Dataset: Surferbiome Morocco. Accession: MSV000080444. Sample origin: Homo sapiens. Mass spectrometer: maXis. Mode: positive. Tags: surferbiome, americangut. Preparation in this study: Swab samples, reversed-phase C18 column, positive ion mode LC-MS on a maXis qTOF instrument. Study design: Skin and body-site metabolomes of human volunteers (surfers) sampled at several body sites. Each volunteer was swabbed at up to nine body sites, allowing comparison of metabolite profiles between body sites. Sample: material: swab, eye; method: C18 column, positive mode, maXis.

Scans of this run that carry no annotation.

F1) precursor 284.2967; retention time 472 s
- very strong (>50%): 284.293
- strong (20-50%): 97.108, 115.078, 123.042, 124.914, 125.105, 127.049, 141.127, 149.059, 186.111, 202.984, 206.908, 210.951, 214.893, 242.033, 242.293, 260.908, 261.894, 265.140, 265.254, 268.166, 282.226

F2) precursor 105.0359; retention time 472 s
- very strong (>50%): 105.037
- medium (5-20%): 104.046

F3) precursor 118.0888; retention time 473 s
- very strong (>50%): 118.088
- medium (5-20%): 77.022

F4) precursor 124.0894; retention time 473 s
- very strong (>50%): 124.090
- medium (5-20%): 122.085

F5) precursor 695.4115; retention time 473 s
- very strong (>50%): 337.108
- strong (20-50%): 338.109
- medium (5-20%): 105.036, 117.092, 160.072, 193.124, 199.134, 219.115, 261.172, 299.060, 335.183, 339.144, 378.848, 379.161, 379.200, 381.112, 423.756, 505.359, 554.262, 632.722
- weak (<5%): 336.863, 467.273

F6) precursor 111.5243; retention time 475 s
- very strong (>50%): 88.006, 97.014, 100.013
- strong (20-50%): 108.122
- medium (5-20%): 100.096, 100.857, 103.900

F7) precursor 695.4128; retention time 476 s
- very strong (>50%): 337.106
- medium (5-20%): 105.071, 117.090, 167.086, 175.136, 194.112, 204.150, 223.100, 265.012, 267.155, 321.159, 337.035, 337.174, 351.127, 353.086, 365.139, 381.113, 382.144, 384.214, 621.434, 661.319, 677.437

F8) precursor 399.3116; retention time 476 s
- very strong (>50%): 399.309
- strong (20-50%): 120.965, 121.070, 164.922, 169.011, 207.092, 207.931, 216.019, 242.277, 255.047, 274.222, 397.235, 397.263
- medium (5-20%): 115.055, 124.083, 124.125, 160.989, 296.169, 296.299, 338.105, 397.334, 397.477

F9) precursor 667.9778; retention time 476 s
- very strong (>50%): 117.094, 175.139, 337.108, 353.081, 365.135
- strong (20-50%): 87.055, 108.088, 137.108, 152.150, 157.131, 166.132, 176.139, 231.164, 233.181, 338.110, 373.316, 427.266, 438.007, 444.840, 496.834, 639.656, 667.973

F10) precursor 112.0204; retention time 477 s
- very strong (>50%): 88.007, 89.002, 97.012, 98.008, 106.015, 107.015, 109.023, 110.016
- strong (20-50%): 74.938, 97.993, 99.013, 100.013, 101.021, 103.894
- medium (5-20%): 108.965, 109.874

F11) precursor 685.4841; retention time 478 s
- very strong (>50%): 282.199, 317.716, 337.106, 337.145, 447.291
- strong (20-50%): 108.087, 117.092, 133.084, 166.132, 186.128, 188.099, 206.152, 235.165, 267.181, 299.731, 371.176, 373.958, 379.949, 501.092, 583.883, 621.415, 663.893

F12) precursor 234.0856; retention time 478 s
- very strong (>50%): 189.985, 231.921, 234.084

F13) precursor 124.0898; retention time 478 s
- very strong (>50%): 124.089
- weak (<5%): 122.151

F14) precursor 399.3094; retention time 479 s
- very strong (>50%): 397.292, 399.310
- strong (20-50%): 117.962, 133.105, 197.011, 271.081, 315.173, 319.113, 329.007, 337.093, 338.109, 365.237, 378.797
- medium (5-20%): 297.810, 304.884, 313.295, 341.076, 341.197, 353.828, 359.135, 391.263

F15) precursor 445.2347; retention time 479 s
- very strong (>50%): 443.336, 445.234
- strong (20-50%): 86.101, 102.089, 130.165, 132.103, 132.119, 229.059, 237.012, 248.251, 259.024, 275.072, 329.296, 331.395, 388.046
- medium (5-20%): 132.864, 173.011, 233.084, 319.010, 385.914, 428.392, 443.683

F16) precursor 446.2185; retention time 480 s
- very strong (>50%): 132.106
- strong (20-50%): 86.098, 135.980, 177.032, 259.036, 263.199, 284.977, 287.803, 294.979, 320.204, 333.823, 337.104, 344.162, 349.225, 407.024, 426.341, 439.326, 443.331, 444.240, 444.298, 444.342
- medium (5-20%): 399.237

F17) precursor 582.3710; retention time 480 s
- very strong (>50%): 267.159
- strong (20-50%): 81.032, 87.048, 125.132, 151.973, 175.154, 200.125, 204.130, 233.184, 238.179, 239.184, 240.156, 249.056, 266.139, 270.132, 337.109, 341.207, 371.210, 443.331, 579.887
- medium (5-20%): 265.148, 569.380

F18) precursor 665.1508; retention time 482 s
- very strong (>50%): 87.048, 337.102, 353.082
- strong (20-50%): 107.965, 115.076, 117.027, 117.091, 173.207, 175.141, 200.097, 233.176, 251.059, 261.113, 291.216, 311.300, 332.057, 338.189, 350.203, 365.152, 387.184, 659.959, 660.490

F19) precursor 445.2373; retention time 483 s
- very strong (>50%): 132.123, 259.043, 381.277, 443.300, 445.236
- strong (20-50%): 113.136, 132.100, 159.080, 164.113, 232.738, 243.997, 267.038, 285.028, 289.877, 307.050, 358.951, 372.165, 389.178, 390.194, 405.206, 432.433, 436.963

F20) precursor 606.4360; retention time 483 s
- very strong (>50%): 87.045, 115.079, 203.133, 229.149, 234.044, 261.178, 291.131, 305.217, 337.109, 341.196, 365.143, 395.786, 416.958, 437.055, 445.267, 446.442, 555.029, 588.367, 603.463, 604.554
- strong (20-50%): 95.087, 311.310

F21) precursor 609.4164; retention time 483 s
- very strong (>50%): 87.046, 176.142, 195.140, 200.123, 234.080, 290.880, 299.149, 316.707, 337.107, 338.097, 471.083, 591.379
- strong (20-50%): 81.030, 88.009, 117.093, 206.057, 291.253, 332.858, 339.107, 369.183, 381.114, 606.890

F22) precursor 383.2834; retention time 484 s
- very strong (>50%): 321.311, 340.352, 381.099, 381.134, 381.310, 383.281
- strong (20-50%): 81.071, 177.090, 225.111, 226.240, 232.893, 256.213, 261.258, 271.022, 273.262, 308.790, 338.349, 339.337, 341.211, 367.813, 381.225
- medium (5-20%): 233.901

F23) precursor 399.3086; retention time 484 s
- very strong (>50%): 399.309
- strong (20-50%): 141.016, 337.110, 380.307
- medium (5-20%): 159.037, 161.188, 184.893, 227.174, 230.011, 242.144, 244.168, 261.069, 273.804, 285.031, 305.234, 357.900, 359.342, 374.861, 376.071, 397.119, 397.294, 397.326

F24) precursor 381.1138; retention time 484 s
- very strong (>50%): 97.068, 165.098, 195.132, 219.949, 221.774, 267.213, 317.159
- strong (20-50%): 196.988, 321.233
- medium (5-20%): 230.032

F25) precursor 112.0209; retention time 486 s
- very strong (>50%): 100.014, 101.011
- strong (20-50%): 89.004, 97.011, 98.964, 109.021, 110.015
- medium (5-20%): 79.020
- weak (<5%): 102.069

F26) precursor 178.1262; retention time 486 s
- very strong (>50%): 81.071, 119.048, 132.969, 155.934
- strong (20-50%): 119.955

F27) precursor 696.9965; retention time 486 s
- very strong (>50%): 337.109, 381.112, 697.002
- strong (20-50%): 79.003, 95.052, 114.987, 118.096, 233.174, 258.170, 309.288, 313.204, 331.214, 353.085, 371.034, 371.245, 432.157, 480.327, 488.328, 564.374, 619.382, 649.173, 687.495

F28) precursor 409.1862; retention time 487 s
- very strong (>50%): 172.118
- medium (5-20%): 116.054, 173.122, 174.113, 204.090
- weak (<5%): 89.044, 93.070, 107.969, 117.055, 130.070, 136.161, 159.000, 162.184, 163.800, 171.801, 172.019, 175.122, 204.122, 205.105, 206.090, 218.213, 407.013

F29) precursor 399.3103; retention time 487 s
- very strong (>50%): 399.312
- strong (20-50%): 149.066, 381.285, 397.393
- medium (5-20%): 129.061, 141.094, 177.133, 179.082, 203.100, 233.008, 233.075, 270.970, 275.276, 330.010, 338.101, 381.336, 396.261, 397.300, 397.342
- weak (<5%): 274.291

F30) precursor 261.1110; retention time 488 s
- very strong (>50%): 257.018, 261.111
- strong (20-50%): 80.951, 184.102

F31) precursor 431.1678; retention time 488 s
- very strong (>50%): 106.037, 118.095, 249.126, 264.827, 364.812, 429.281, 431.167
- strong (20-50%): 87.057, 103.047, 108.093, 119.090, 138.142, 172.118, 179.144, 233.084, 243.117, 262.027, 336.236, 391.259, 396.284, 399.309, 413.361

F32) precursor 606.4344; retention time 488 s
- very strong (>50%): 176.142, 229.137, 293.142, 337.103, 366.134, 603.407, 603.442
- strong (20-50%): 87.045, 115.079, 157.125, 258.164, 265.144, 267.161, 283.148, 291.123, 331.163, 433.157, 441.337, 527.807, 562.387, 570.382, 573.396

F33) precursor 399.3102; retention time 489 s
- very strong (>50%): 399.311
- strong (20-50%): 162.944, 338.097, 351.831
- medium (5-20%): 95.083, 121.103, 125.097, 201.167, 239.894, 242.296, 249.003, 291.148, 292.129, 296.309, 319.962, 337.104, 337.144, 341.325, 343.186, 369.267, 391.821, 397.381

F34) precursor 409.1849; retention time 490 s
- very strong (>50%): 172.118
- strong (20-50%): 204.093
- medium (5-20%): 83.034, 102.075, 105.038, 116.055, 117.056, 128.145, 129.013, 173.122, 173.155, 186.855, 204.132, 205.088, 205.196, 206.090, 239.153, 241.128, 257.053, 309.325, 351.160, 407.225

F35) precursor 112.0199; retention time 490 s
- very strong (>50%): 88.008, 97.016, 98.010, 109.021, 112.020

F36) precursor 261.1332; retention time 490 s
- very strong (>50%): 184.097, 191.107, 207.137, 215.891, 220.867, 228.855, 233.901, 259.129
- strong (20-50%): 244.094

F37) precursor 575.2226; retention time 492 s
- very strong (>50%): 337.107, 439.510
- strong (20-50%): 107.085, 153.129, 229.113, 233.084, 261.046, 261.116, 261.127, 262.110, 263.133, 265.136, 272.145, 300.061, 337.071, 365.142, 366.164, 368.336, 382.314, 437.233, 439.126, 573.383

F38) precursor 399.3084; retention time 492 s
- very strong (>50%): 399.309
- strong (20-50%): 105.068, 107.089, 135.114, 146.887, 161.097, 181.198, 194.059, 227.138, 263.096, 365.271, 383.166, 397.383
- medium (5-20%): 233.181, 256.263, 282.306, 324.064, 328.978, 337.111, 352.782, 397.179, 397.329

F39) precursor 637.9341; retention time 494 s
- very strong (>50%): 87.047, 117.093, 261.170, 337.109, 635.457, 635.953
- strong (20-50%): 97.008, 100.088, 175.133, 200.117, 229.143, 230.147, 269.705, 271.150, 321.132, 321.172, 323.185, 337.162, 356.954, 445.414, 618.779, 637.929

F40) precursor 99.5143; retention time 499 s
- very strong (>50%): 88.006, 97.014

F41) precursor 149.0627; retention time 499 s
- very strong (>50%): 105.036, 149.062
- medium (5-20%): 106.035, 116.976, 130.052, 134.067

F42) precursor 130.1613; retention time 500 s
- very strong (>50%): 130.161
- medium (5-20%): 87.059, 111.019, 116.976
- weak (<5%): 82.003, 86.101, 115.959, 118.975, 120.027, 126.971

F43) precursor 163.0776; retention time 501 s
- very strong (>50%): 105.037, 163.079
- strong (20-50%): 117.960, 145.964
- weak (<5%): 123.084

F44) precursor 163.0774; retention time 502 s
- very strong (>50%): 105.036, 163.079
- strong (20-50%): 143.963
- medium (5-20%): 131.513
- weak (<5%): 149.783

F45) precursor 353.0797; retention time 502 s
- very strong (>50%): 97.047, 331.307, 351.214, 353.083
- strong (20-50%): 97.104, 101.061, 113.078, 114.074, 127.092, 131.101, 147.998, 152.103, 168.146, 206.874, 230.146, 238.094, 268.163, 278.833, 284.246, 295.270, 313.291, 313.302

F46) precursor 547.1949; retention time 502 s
- very strong (>50%): 337.106
- strong (20-50%): 338.113
- medium (5-20%): 87.044, 99.084, 105.036, 175.070, 213.072, 214.054, 226.949, 233.080, 235.119, 237.223, 296.326, 339.158, 365.138, 487.418, 526.999, 530.518, 531.260, 532.319, 544.412, 545.402

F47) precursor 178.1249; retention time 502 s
- very strong (>50%): 178.128
- strong (20-50%): 94.899, 119.050, 160.099

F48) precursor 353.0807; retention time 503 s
- very strong (>50%): 113.080, 125.940, 155.084, 247.134, 250.986, 295.119, 313.300, 331.310, 351.129, 351.216, 351.256, 351.286, 353.086
- strong (20-50%): 99.062, 101.059, 153.132, 165.100, 191.110, 224.953, 239.174, 271.873, 291.877

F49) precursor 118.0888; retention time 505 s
- very strong (>50%): 118.088
- medium (5-20%): 86.899, 100.076, 102.936

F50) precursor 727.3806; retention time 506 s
- very strong (>50%): 337.106
- strong (20-50%): 338.113
- medium (5-20%): 87.044, 152.007, 152.113, 175.133, 204.900, 221.126, 242.943, 321.055, 339.117, 340.099, 341.273, 355.273, 357.776, 365.140, 509.451, 557.058, 576.866, 724.965, 725.163, 725.514

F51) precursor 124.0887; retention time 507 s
- very strong (>50%): 124.089
- medium (5-20%): 123.048, 123.094, 123.120, 124.037, 124.054

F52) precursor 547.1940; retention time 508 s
- very strong (>50%): 337.106
- strong (20-50%): 233.077, 338.108
- medium (5-20%): 81.039, 130.106, 145.089, 157.128, 165.062, 217.110, 231.140, 234.102, 306.148, 314.221, 337.016, 337.177, 365.136, 379.037, 381.300, 406.254, 409.333, 458.165, 472.037

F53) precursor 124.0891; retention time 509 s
- very strong (>50%): 124.089
- medium (5-20%): 83.066, 102.062

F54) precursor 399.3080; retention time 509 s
- very strong (>50%): 399.310
- strong (20-50%): 131.992, 139.150, 149.064, 338.338
- medium (5-20%): 101.059, 161.135, 165.062, 175.149, 189.166, 247.131, 306.085, 321.244, 333.188, 337.106, 338.104, 341.094, 355.145, 357.934, 358.167, 396.470, 397.299

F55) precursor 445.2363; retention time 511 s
- very strong (>50%): 443.336
- strong (20-50%): 107.969, 130.163, 132.104, 141.070, 252.115, 389.168, 390.167, 399.222, 445.239
- medium (5-20%): 96.920, 177.122, 193.182, 211.000, 233.051, 233.078, 259.038, 273.173, 334.110, 338.105, 341.196, 359.026

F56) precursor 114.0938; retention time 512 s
- very strong (>50%): 114.095
- strong (20-50%): 75.457, 94.062, 96.080, 102.511

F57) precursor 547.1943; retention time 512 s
- very strong (>50%): 337.108
- medium (5-20%): 101.059, 131.074, 168.035, 233.080, 235.079, 279.169, 283.232, 284.159, 289.110, 293.149, 298.354, 315.187, 338.110, 339.034, 339.103, 357.198, 365.123, 365.154, 369.348, 389.868, 532.407

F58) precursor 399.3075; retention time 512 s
- very strong (>50%): 399.312
- medium (5-20%): 111.117, 190.023, 190.909, 238.045, 315.198, 333.174, 357.159, 383.263, 384.186, 385.036, 397.282
- weak (<5%): 337.108, 343.304

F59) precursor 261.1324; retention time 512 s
- very strong (>50%): 111.965, 130.074, 171.103, 225.156, 231.797, 236.898

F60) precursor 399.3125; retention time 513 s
- very strong (>50%): 399.309
- medium (5-20%): 159.002, 161.097, 176.065, 187.029, 190.903, 229.032, 251.157, 337.078, 337.108, 338.097, 340.389, 350.951, 353.230, 353.832, 377.754, 378.960, 379.316, 397.282, 397.314, 397.378
- weak (<5%): 397.349
